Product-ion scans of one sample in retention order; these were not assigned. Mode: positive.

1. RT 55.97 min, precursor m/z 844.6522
mz: 184.086; 388.329; 478.524; 488.245; 504.381; 506.518; 562.596; 573.121; 588.395; 589.401; 658.805; 659.781; 661.717; 703.678; 704.670; 723.692; 784.723; 785.592; 786.771; 816.805; 826.932; 827.852
I: 8; 4; 7; 3; 5; 3; 3; 4; 5; 3; 3; 27; 9; 100; 4; 7; 13; 51; 20; 3; 17; 4

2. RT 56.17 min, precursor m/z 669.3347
mz: 151.139; 181.195; 277.337; 295.318; 295.940; 340.064; 538.690; 650.104; 650.831; 652.262; 653.306
I: 1; 1; 12; 99; 6; 33; 1; 2; 4; 100; 2

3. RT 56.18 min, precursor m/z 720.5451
mz: 184.052; 184.964; 577.665; 578.692; 579.646; 580.250; 647.693; 702.925
I: 21; 3; 12; 30; 100; 4; 1; 1

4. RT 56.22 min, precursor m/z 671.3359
mz: 295.354; 296.356; 297.345; 340.113; 341.149; 342.162; 540.622; 651.485; 652.480; 654.218; 654.914
I: 38; 19; 17; 7; 6; 14; 2; 1; 6; 100; 2

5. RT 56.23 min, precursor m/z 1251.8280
mz: 463.411; 598.772; 718.582; 762.473; 803.722; 811.585; 816.616; 827.633; 839.097; 900.549; 944.892; 997.961; 1049.853; 1127.146; 1164.045; 1192.971; 1207.159; 1211.419; 1215.916; 1230.953; 1234.344; 1235.172
I: 77; 35; 50; 47; 49; 28; 69; 48; 100; 64; 70; 81; 34; 84; 78; 36; 43; 54; 78; 70; 72; 33

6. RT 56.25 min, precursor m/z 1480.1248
mz: 378.409; 577.647; 692.629; 717.880; 718.786; 719.722; 720.756; 733.588; 734.733; 746.706; 748.729; 760.781; 761.830; 762.790; 774.792; 775.927; 787.847; 943.952; 944.866; 954.967; 1286.996; 1420.693
I: 9; 34; 7; 7; 81; 54; 99; 9; 26; 17; 7; 75; 100; 80; 12; 17; 8; 13; 20; 8; 7; 9

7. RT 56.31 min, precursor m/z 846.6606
mz: 95.086; 97.101; 109.101; 146.982; 158.117; 184.073; 196.074; 246.089; 256.096; 265.253; 281.247; 282.251; 283.250; 294.787; 309.280; 310.282; 311.288; 437.303; 591.535; 661.055; 663.525; 705.568
I: 3; 3; 3; 6; 11; 100; 4; 7; 3; 3; 13; 12; 4; 3; 12; 11; 5; 3; 67; 3; 5; 3

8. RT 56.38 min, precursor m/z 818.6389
mz: 184.126; 184.795; 309.327; 552.625; 562.813; 563.659; 578.539; 632.133; 633.818; 676.307; 677.686; 678.429; 752.692; 758.901; 759.740; 760.801; 761.486; 775.810; 783.170; 800.782; 801.741
I: 32; 2; 2; 2; 1; 2; 2; 1; 5; 1; 100; 1; 2; 3; 6; 38; 1; 2; 1; 7; 3

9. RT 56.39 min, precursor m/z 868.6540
mz: 184.108; 246.108; 479.489; 480.380; 482.494; 504.477; 586.562; 612.657; 613.696; 628.171; 646.792; 683.687; 685.582; 727.684; 783.805; 808.802; 809.702; 810.761; 827.055; 836.772; 850.846; 851.887
I: 7; 10; 9; 8; 14; 24; 11; 9; 30; 8; 7; 100; 20; 7; 22; 34; 26; 49; 8; 18; 50; 13

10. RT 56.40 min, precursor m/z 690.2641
mz: 184.049; 325.385; 326.354; 339.273; 340.323; 350.251; 351.287; 352.262; 364.280; 365.283; 366.398; 377.325; 378.396; 379.359; 381.390; 391.334; 549.668; 633.505; 634.526; 671.655; 672.679; 673.562
I: 32; 16; 17; 22; 28; 94; 93; 10; 72; 69; 15; 11; 11; 11; 14; 22; 81; 41; 21; 100; 62; 18

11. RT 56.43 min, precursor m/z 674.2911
mz: 296.327; 297.363; 311.322; 336.245; 364.315; 390.268; 392.478; 542.546; 556.670; 599.823; 600.720; 614.618; 615.788; 616.756; 617.635; 627.924; 637.627; 638.750; 640.848; 655.672; 656.676; 657.460
I: 8; 6; 15; 7; 49; 6; 13; 6; 14; 5; 8; 10; 6; 5; 7; 6; 6; 9; 6; 61; 100; 28

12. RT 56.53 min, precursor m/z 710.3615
mz: 184.098; 185.176; 283.320; 297.290; 311.234; 350.256; 530.722; 532.563; 548.692; 607.632; 608.867; 633.676; 652.551; 653.628; 654.710; 665.661; 667.677; 674.678; 675.875; 691.795; 692.746; 693.700
I: 12; 7; 6; 10; 15; 12; 100; 13; 43; 8; 16; 14; 20; 33; 17; 7; 87; 13; 8; 31; 79; 19

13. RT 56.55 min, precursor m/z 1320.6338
mz: 311.341; 460.489; 523.614; 611.798; 630.806; 667.753; 680.920; 760.854; 761.801; 810.786; 830.896; 840.170; 863.496; 867.715; 910.778; 974.700; 1117.014; 1118.043; 1142.657; 1261.422; 1268.234; 1303.119
I: 42; 41; 55; 41; 38; 45; 50; 74; 53; 76; 57; 35; 47; 36; 58; 42; 100; 65; 64; 87; 53; 77

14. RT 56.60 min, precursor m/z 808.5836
mz: 95.086; 109.101; 125.000; 135.117; 146.982; 184.073; 185.077; 265.253; 467.254; 504.346; 603.535; 625.517; 749.510; 808.584
I: 2; 1; 3; 1; 58; 100; 1; 3; 4; 1; 23; 33; 6; 2

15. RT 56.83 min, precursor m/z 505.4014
mz: 151.149; 169.167; 253.252; 266.261; 281.152; 283.086; 377.395; 379.384; 391.457; 393.447; 407.480; 417.210; 445.531; 446.357; 447.501; 449.454; 459.442; 469.514; 473.529; 477.528; 487.505; 488.388
I: 5; 4; 4; 13; 11; 8; 4; 6; 5; 9; 5; 9; 5; 5; 5; 7; 6; 9; 7; 5; 100; 9

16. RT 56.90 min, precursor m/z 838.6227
mz: 184.017; 184.990; 185.963; 262.081; 525.447; 553.493; 653.703; 655.662; 761.746; 791.716; 820.670
I: 100; 27; 9; 3; 1; 1; 15; 1; 2; 2; 3

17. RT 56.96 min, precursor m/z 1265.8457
mz: 497.386; 616.880; 633.487; 634.806; 639.609; 663.525; 795.802; 856.897; 930.852; 957.978; 958.915; 974.473; 1007.778; 1009.715; 1043.734; 1166.254; 1205.002; 1206.427; 1208.052; 1212.172; 1222.583; 1248.174
I: 23; 53; 40; 19; 27; 18; 50; 17; 30; 69; 100; 21; 22; 54; 31; 22; 28; 19; 36; 26; 17; 73

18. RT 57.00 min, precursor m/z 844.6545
mz: 184.096; 309.326; 481.397; 484.375; 507.463; 578.639; 580.432; 588.725; 589.730; 657.858; 658.811; 659.737; 683.042; 703.687; 757.143; 783.893; 784.840; 785.761; 786.803; 809.919; 826.724; 827.872
I: 6; 8; 4; 4; 5; 8; 5; 8; 13; 4; 7; 40; 5; 75; 9; 6; 7; 19; 100; 6; 50; 10

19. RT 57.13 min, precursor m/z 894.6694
mz: 506.503; 507.484; 508.458; 591.618; 638.039; 638.709; 639.653; 709.782; 711.655; 762.913; 763.757; 773.974; 777.813; 809.820; 819.133; 834.721; 836.848; 858.844; 862.780; 875.882; 876.840; 877.865
I: 15; 38; 19; 7; 12; 40; 100; 33; 10; 17; 43; 7; 8; 16; 7; 14; 29; 14; 11; 8; 74; 10

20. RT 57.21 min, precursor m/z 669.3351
mz: 277.325; 283.347; 284.350; 295.305; 340.051; 538.876; 552.779; 610.742; 611.522; 612.796; 613.586; 649.585; 650.719; 652.216; 653.003
I: 9; 3; 1; 69; 24; 1; 2; 2; 1; 1; 4; 1; 14; 100; 3

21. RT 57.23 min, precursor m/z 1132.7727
mz: 309.330; 477.414; 501.440; 504.524; 545.713; 626.949; 752.692; 780.696; 785.537; 830.854; 851.869; 917.005; 996.151; 1016.980; 1047.801; 1059.170; 1073.274; 1083.092; 1086.525; 1089.138; 1100.914; 1114.934
I: 38; 14; 17; 22; 14; 19; 20; 20; 15; 17; 16; 16; 14; 18; 12; 18; 41; 23; 13; 16; 33; 100

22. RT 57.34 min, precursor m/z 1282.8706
mz: 281.336; 588.340; 659.474; 677.685; 782.597; 808.784; 829.710; 865.958; 897.971; 920.529; 952.921; 990.953; 991.853; 998.934; 1183.362; 1220.136; 1230.103; 1237.365; 1246.704; 1250.949; 1264.774; 1274.046
I: 28; 17; 22; 43; 22; 45; 19; 20; 22; 19; 27; 24; 22; 20; 24; 19; 22; 33; 67; 25; 100; 20

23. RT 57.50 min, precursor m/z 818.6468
mz: 183.094; 184.065; 184.843; 508.551; 550.429; 563.592; 633.676; 634.632; 635.765; 677.698; 695.679; 758.822; 759.657; 760.804; 774.944; 775.753; 783.065; 800.775; 802.005
I: 1; 100; 3; 4; 20; 1; 36; 2; 2; 20; 2; 4; 18; 3; 2; 9; 2; 12; 2

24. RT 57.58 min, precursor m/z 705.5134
mz: 184.003; 185.009; 339.270; 340.367; 341.329; 364.263; 365.283; 366.276; 367.259; 390.336; 391.355; 392.297; 393.290; 564.580; 645.802; 647.448; 649.603; 669.798; 673.740; 686.664; 687.670; 688.697
I: 100; 7; 7; 12; 10; 34; 60; 50; 17; 8; 25; 14; 7; 19; 8; 36; 10; 10; 9; 47; 73; 11

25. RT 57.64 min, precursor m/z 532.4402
mz: 183.220; 195.040; 263.175; 273.311; 294.336; 331.400; 332.310; 345.265; 346.321; 390.441; 391.370; 448.439; 473.561; 474.557; 476.552; 496.661; 497.483; 504.716; 513.627; 514.588; 515.520; 517.468
I: 2; 2; 2; 3; 2; 4; 5; 3; 3; 2; 2; 2; 3; 6; 4; 3; 2; 3; 5; 53; 100; 2

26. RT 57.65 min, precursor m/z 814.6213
mz: 183.993; 185.001; 186.010; 208.012; 367.216; 430.328; 503.260; 521.255; 530.459; 607.692; 629.636; 630.528; 652.778; 673.665; 691.623; 716.618; 727.717; 754.423; 755.583; 771.584; 796.193; 796.852
I: 100; 25; 9; 1; 2; 4; 1; 2; 1; 2; 50; 1; 1; 6; 4; 1; 1; 2; 19; 44; 1; 5

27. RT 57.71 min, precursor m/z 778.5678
mz: 184.055; 185.039; 186.031; 294.291; 295.336; 385.333; 386.330; 387.348; 389.374; 390.334; 391.471; 392.348; 393.331; 394.334; 637.630; 759.705; 760.666; 761.573
I: 5; 2; 2; 1; 2; 19; 34; 22; 25; 66; 2; 74; 100; 52; 5; 11; 50; 1

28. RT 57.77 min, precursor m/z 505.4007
mz: 151.168; 165.166; 253.137; 281.199; 283.130; 295.350; 305.296; 337.145; 351.381; 365.423; 393.483; 407.475; 417.223; 447.340; 459.548; 469.560; 473.538; 477.526; 487.495; 488.350; 489.321; 496.969
I: 6; 6; 6; 8; 5; 5; 4; 6; 4; 6; 6; 6; 5; 9; 6; 9; 6; 5; 100; 9; 4; 4

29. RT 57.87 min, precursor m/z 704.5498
mz: 95.085; 97.102; 109.101; 111.116; 184.073; 185.077; 265.249; 267.289; 268.292; 313.274; 314.277; 315.280; 339.290; 340.293; 341.296; 364.260; 365.265; 366.266; 391.273; 563.540; 686.535; 704.548
I: 3; 2; 2; 2; 100; 7; 2; 3; 2; 7; 11; 5; 50; 87; 59; 9; 14; 6; 2; 7; 2; 3

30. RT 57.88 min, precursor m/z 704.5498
mz: 184.112; 314.345; 315.359; 339.358; 340.360; 341.365; 364.351; 365.329; 366.315; 367.198; 390.358; 391.349; 392.346; 393.365; 563.685; 685.699; 686.676
I: 6; 3; 1; 18; 27; 17; 75; 100; 54; 1; 9; 16; 12; 2; 26; 10; 37

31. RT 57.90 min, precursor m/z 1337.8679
mz: 413.174; 646.877; 739.537; 768.942; 774.864; 786.969; 969.877; 971.843; 973.385; 996.297; 1029.048; 1080.986; 1081.704; 1135.059; 1198.195; 1200.518; 1301.323; 1303.331; 1306.373; 1319.557; 1320.294; 1328.816
I: 38; 31; 89; 33; 38; 36; 35; 88; 100; 27; 60; 34; 34; 44; 30; 55; 46; 32; 40; 49; 82; 76

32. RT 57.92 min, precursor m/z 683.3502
mz: 291.356; 309.336; 310.233; 340.035; 442.387; 459.375; 515.544; 537.726; 552.796; 559.609; 562.738; 563.755; 584.581; 585.744; 608.549; 625.734; 626.653; 627.625; 647.685; 664.631; 666.190; 666.997
I: 13; 74; 3; 20; 4; 3; 2; 8; 12; 3; 5; 2; 7; 3; 2; 4; 5; 8; 2; 14; 100; 3

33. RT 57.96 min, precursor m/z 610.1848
mz: 149.045; 167.056; 221.084; 225.043; 239.095; 266.999; 268.979; 281.051; 283.264; 285.010; 299.062; 326.966; 339.039; 344.977; 355.070; 359.029; 373.081; 400.985; 415.037; 418.996; 489.056
I: 17; 5; 27; 3; 17; 3; 1; 13; 2; 30; 22; 1; 1; 5; 100; 1; 2; 11; 11; 8; 2

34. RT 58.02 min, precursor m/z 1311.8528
mz: 336.406; 503.352; 504.408; 604.524; 744.754; 746.794; 760.838; 774.802; 791.639; 811.968; 841.920; 971.681; 1004.784; 1036.044; 1037.786; 1108.320; 1220.217; 1238.228; 1251.250; 1261.124; 1268.146; 1293.911
I: 33; 32; 28; 36; 83; 57; 26; 35; 26; 31; 41; 47; 29; 40; 29; 32; 47; 39; 51; 42; 30; 100

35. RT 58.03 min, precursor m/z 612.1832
mz: 149.045; 167.055; 221.084; 222.084; 223.081; 239.095; 240.096; 241.092; 281.051; 283.049; 285.010; 286.010; 287.007; 299.062; 300.062; 301.059; 355.070; 356.071; 357.068; 402.982; 417.035; 420.993
I: 25; 8; 29; 8; 12; 20; 6; 8; 11; 8; 26; 11; 19; 19; 8; 16; 65; 39; 100; 12; 12; 9

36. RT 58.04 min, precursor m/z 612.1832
mz: 221.129; 222.094; 223.120; 267.099; 269.136; 281.113; 282.099; 283.108; 355.180; 356.163; 357.136; 357.807; 371.182; 372.169; 373.182; 417.203; 491.166; 578.274; 579.251; 595.209
I: 5; 2; 3; 2; 1; 4; 3; 5; 68; 51; 100; 6; 4; 4; 5; 2; 2; 2; 9; 6

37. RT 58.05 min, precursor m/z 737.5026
mz: 102.091; 116.107; 123.117; 131.014; 146.982; 184.073; 185.077; 186.077; 261.298; 295.319; 302.111; 311.295; 368.352; 380.747; 394.363; 414.814; 434.662; 479.210; 590.583; 591.538; 613.521; 690.385
I: 4; 13; 18; 2; 16; 73; 30; 20; 3; 4; 3; 8; 100; 3; 5; 2; 3; 3; 3; 5; 4; 3

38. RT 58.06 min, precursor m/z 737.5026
mz: 184.044; 185.071; 186.165; 294.368; 368.402; 450.521; 463.442; 540.547; 552.661; 591.707; 613.631; 639.617; 662.789; 676.907; 678.776; 679.711; 690.636; 702.682; 718.686; 719.718; 720.766; 728.957
I: 25; 6; 5; 2; 100; 5; 3; 3; 4; 6; 50; 5; 3; 4; 5; 7; 7; 6; 5; 23; 12; 2

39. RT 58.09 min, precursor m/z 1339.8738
mz: 702.009; 738.695; 743.611; 748.384; 772.779; 774.777; 800.813; 917.205; 967.958; 973.877; 1055.146; 1133.112; 1134.137; 1137.012; 1163.059; 1177.257; 1178.266; 1194.478; 1227.596; 1292.045; 1296.076; 1322.177
I: 17; 19; 17; 22; 19; 100; 28; 17; 19; 22; 19; 20; 18; 31; 22; 18; 17; 25; 20; 16; 16; 60

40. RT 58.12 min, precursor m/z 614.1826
mz: 149.045; 151.042; 221.084; 222.085; 223.081; 239.095; 241.091; 283.048; 285.010; 286.010; 287.007; 299.062; 300.063; 301.059; 355.070; 356.071; 357.068; 358.068; 359.065; 402.983; 404.980; 419.033
I: 21; 12; 20; 10; 22; 12; 15; 12; 13; 10; 28; 10; 9; 22; 21; 25; 100; 44; 61; 8; 10; 10

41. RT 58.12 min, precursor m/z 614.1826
mz: 221.105; 222.142; 223.150; 269.086; 281.099; 282.181; 283.123; 284.105; 285.095; 355.162; 356.174; 357.160; 358.150; 359.146; 372.200; 373.202; 374.186; 375.167; 419.176; 493.199; 581.249; 597.125
I: 3; 2; 4; 2; 2; 3; 6; 2; 2; 20; 29; 100; 49; 66; 2; 6; 3; 4; 2; 2; 11; 9

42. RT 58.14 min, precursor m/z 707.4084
mz: 184.039; 184.994; 237.247; 322.064; 333.373; 350.075; 351.407; 366.404; 367.310; 368.386; 564.715; 565.672; 566.720; 583.735; 587.674; 609.578; 647.749; 648.740; 651.607; 688.197; 688.983; 690.342
I: 18; 2; 1; 32; 27; 2; 100; 1; 1; 1; 2; 9; 6; 1; 2; 2; 1; 1; 2; 1; 6; 66

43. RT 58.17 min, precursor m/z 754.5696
mz: 361.352; 362.362; 363.375; 364.339; 365.388; 366.361; 390.405; 391.483; 392.420; 393.377; 394.345; 395.116; 613.662; 614.432; 695.639; 711.629; 735.719; 736.677; 737.667
I: 15; 26; 16; 3; 3; 2; 2; 2; 65; 100; 55; 2; 38; 1; 4; 3; 5; 37; 1

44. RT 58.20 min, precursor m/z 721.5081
mz: 184.041; 185.079; 186.075; 483.511; 538.693; 598.762; 607.565; 663.624; 664.777; 703.783; 704.724; 705.657
I: 100; 21; 5; 1; 1; 8; 2; 35; 1; 2; 1; 5

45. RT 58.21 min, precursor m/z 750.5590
mz: 93.070; 95.085; 109.101; 119.086; 120.966; 145.997; 164.008; 184.073; 185.077; 186.078; 305.283; 359.259; 361.275; 364.260; 387.289; 390.280; 392.292; 412.256; 441.238; 587.541; 609.522; 707.499
I: 3; 3; 3; 3; 9; 3; 22; 100; 28; 14; 4; 7; 9; 5; 21; 3; 3; 3; 5; 6; 11; 36

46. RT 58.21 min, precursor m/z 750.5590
mz: 184.130; 185.125; 186.092; 359.267; 361.394; 364.298; 365.350; 387.316; 390.315; 391.385; 392.329; 412.316; 459.335; 609.692; 626.748; 627.739; 652.767; 663.627; 707.624; 708.653; 732.661; 733.765
I: 29; 7; 4; 11; 12; 52; 4; 22; 53; 3; 40; 11; 3; 12; 8; 5; 3; 30; 100; 8; 33; 5

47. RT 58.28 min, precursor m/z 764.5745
mz: 184.045; 185.033; 186.094; 264.242; 359.392; 373.330; 377.388; 378.417; 387.312; 404.377; 406.418; 578.621; 579.642; 580.504; 584.731; 623.672; 640.777; 663.566; 729.377; 746.169; 746.803; 747.761
I: 77; 28; 13; 3; 5; 4; 3; 100; 43; 8; 21; 5; 45; 3; 4; 24; 4; 39; 5; 4; 32; 3

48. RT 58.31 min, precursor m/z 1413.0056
mz: 344.752; 453.192; 600.855; 718.449; 725.732; 787.321; 978.386; 981.576; 1016.935; 1077.526; 1222.063; 1354.360; 1368.422; 1372.307; 1377.117
I: 33; 13; 31; 73; 32; 29; 49; 23; 38; 29; 26; 100; 91; 51; 57

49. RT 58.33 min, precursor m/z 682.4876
mz: 301.318; 327.357; 376.353; 409.484; 549.526; 551.592; 557.800; 562.591; 584.707; 596.698; 608.398; 610.137; 611.444; 622.689; 625.488; 626.567; 633.075; 646.992; 647.763; 664.753; 665.585; 666.635
I: 9; 6; 5; 4; 5; 5; 4; 11; 5; 4; 4; 7; 4; 5; 4; 15; 5; 5; 4; 73; 100; 6

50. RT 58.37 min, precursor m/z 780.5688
mz: 184.106; 365.336; 387.340; 388.333; 389.350; 390.321; 391.382; 392.358; 393.337; 394.333; 395.310; 416.417; 418.474; 419.432; 420.380; 637.655; 638.884; 639.685; 663.504; 721.668; 761.644; 762.690
I: 2; 3; 25; 42; 25; 7; 7; 83; 100; 53; 2; 3; 2; 3; 3; 2; 9; 66; 2; 4; 8; 34

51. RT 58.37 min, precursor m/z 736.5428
mz: 125.000; 184.073; 185.077; 186.078; 294.315; 295.319; 296.322; 320.842; 327.070; 343.086; 343.968; 439.199; 452.546; 495.263; 496.241; 516.747; 525.532; 551.329; 585.261; 595.905; 607.388; 647.826
I: 5; 100; 25; 11; 34; 32; 8; 1; 2; 2; 1; 4; 2; 36; 2; 2; 1; 15; 2; 1; 5; 2

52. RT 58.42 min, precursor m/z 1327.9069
mz: 327.171; 439.282; 440.296; 495.398; 496.489; 497.526; 551.505; 552.425; 553.404; 607.471; 608.444; 609.468; 663.545; 664.572; 665.566; 761.943; 771.350; 794.196; 923.609; 1036.929; 1238.297; 1309.628
I: 3; 5; 5; 20; 19; 6; 21; 36; 6; 33; 28; 25; 69; 100; 61; 1; 2; 1; 1; 1; 1; 3

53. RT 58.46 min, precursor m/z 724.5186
mz: 184.106; 311.291; 361.349; 364.313; 386.258; 459.202; 561.701; 583.620; 599.672; 600.727; 601.685; 608.519; 609.428; 619.465; 663.668; 664.573; 665.646; 666.548; 667.774; 681.564; 705.871; 706.729
I: 5; 16; 12; 33; 6; 2; 3; 4; 7; 4; 4; 3; 9; 2; 7; 38; 100; 3; 3; 56; 6; 15

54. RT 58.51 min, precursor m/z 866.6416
mz: 184.073; 185.166; 186.140; 204.184; 506.404; 611.630; 655.934; 681.802; 683.628; 707.717; 735.798; 768.875; 771.475; 775.052; 779.689; 781.882; 784.664; 806.815; 817.459; 834.824; 848.885; 849.854
I: 92; 24; 8; 49; 20; 32; 7; 100; 10; 6; 11; 8; 6; 6; 12; 6; 9; 23; 6; 9; 50; 14

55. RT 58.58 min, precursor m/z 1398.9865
mz: 372.222; 379.247; 390.938; 476.552; 699.353; 705.534; 760.784; 815.074; 829.121; 956.847; 1046.182; 1099.746; 1111.956; 1125.828; 1154.958; 1257.416; 1297.549; 1305.311; 1329.147; 1363.836; 1367.386; 1381.243
I: 28; 7; 13; 11; 6; 16; 14; 8; 7; 5; 11; 21; 10; 20; 22; 9; 31; 16; 47; 15; 13; 100

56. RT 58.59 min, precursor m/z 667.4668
mz: 311.289; 384.143; 385.146; 386.148; 387.148; 425.304; 440.206; 441.209; 442.213; 443.215; 460.761; 495.246; 496.265; 497.272; 498.275; 499.278; 551.315; 553.333; 554.340; 555.342; 591.773; 627.875
I: 2; 4; 8; 10; 4; 2; 8; 28; 50; 29; 2; 10; 10; 48; 100; 81; 3; 4; 11; 16; 2; 2

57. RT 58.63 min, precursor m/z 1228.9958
mz: 255.168; 564.293; 576.554; 601.516; 605.840; 610.665; 629.421; 649.308; 788.811; 905.746; 982.733; 1053.638; 1098.985; 1120.813; 1131.395; 1168.262; 1168.974; 1177.762; 1183.212; 1184.907; 1197.170; 1211.125
I: 18; 45; 44; 35; 55; 21; 29; 35; 87; 31; 52; 29; 23; 19; 47; 60; 38; 73; 31; 21; 56; 100

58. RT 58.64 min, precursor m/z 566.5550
mz: 310.356; 548.644; 549.700
I: 4; 100; 14

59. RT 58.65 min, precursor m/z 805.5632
mz: 119.106; 142.122; 174.146; 184.073; 185.075; 215.016; 237.079; 238.079; 315.386; 343.679; 358.169; 387.288; 388.292; 415.317; 416.322; 450.448; 495.238; 607.381
I: 5; 30; 5; 100; 9; 5; 38; 13; 7; 6; 18; 15; 15; 10; 14; 6; 13; 8

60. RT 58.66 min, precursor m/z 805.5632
mz: 237.071; 238.089; 358.197; 364.351; 387.429; 388.349; 390.354; 391.309; 415.444; 416.417; 418.368; 419.356; 606.673; 620.748; 664.667; 746.708; 747.637; 755.221; 756.298; 762.647; 787.777; 788.646
I: 7; 6; 12; 6; 8; 12; 34; 29; 10; 23; 35; 34; 12; 17; 30; 13; 23; 8; 100; 7; 39; 5

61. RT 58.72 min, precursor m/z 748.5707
mz: 184.072; 185.102; 186.055; 364.427; 605.680; 606.731; 607.664; 608.591; 624.803
I: 30; 6; 2; 1; 10; 14; 100; 2; 1

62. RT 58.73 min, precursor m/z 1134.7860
mz: 433.705; 472.379; 498.432; 523.603; 534.778; 557.936; 579.398; 762.939; 822.627; 828.634; 845.045; 850.859; 876.867; 954.979; 971.583; 972.797; 1043.012; 1047.104; 1073.204; 1075.018; 1077.151; 1117.051
I: 15; 12; 44; 14; 15; 11; 15; 14; 13; 11; 11; 23; 20; 15; 11; 46; 15; 33; 13; 47; 22; 100

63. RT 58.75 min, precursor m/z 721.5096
mz: 184.031; 185.050; 255.198; 332.332; 402.468; 483.426; 537.955; 549.770; 579.678; 580.603; 581.614; 661.215; 663.634; 677.576; 703.642
I: 100; 6; 1; 1; 1; 1; 5; 1; 16; 73; 3; 2; 3; 2; 1

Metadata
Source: Homo sapiens
Mass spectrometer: LTQ Orbitrap Velos
Study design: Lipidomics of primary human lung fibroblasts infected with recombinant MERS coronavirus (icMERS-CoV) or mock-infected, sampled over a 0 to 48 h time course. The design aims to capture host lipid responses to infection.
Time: 12 h
Treatment: mock infection (control)
Method: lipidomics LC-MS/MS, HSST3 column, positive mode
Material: primary lung fibroblasts
Data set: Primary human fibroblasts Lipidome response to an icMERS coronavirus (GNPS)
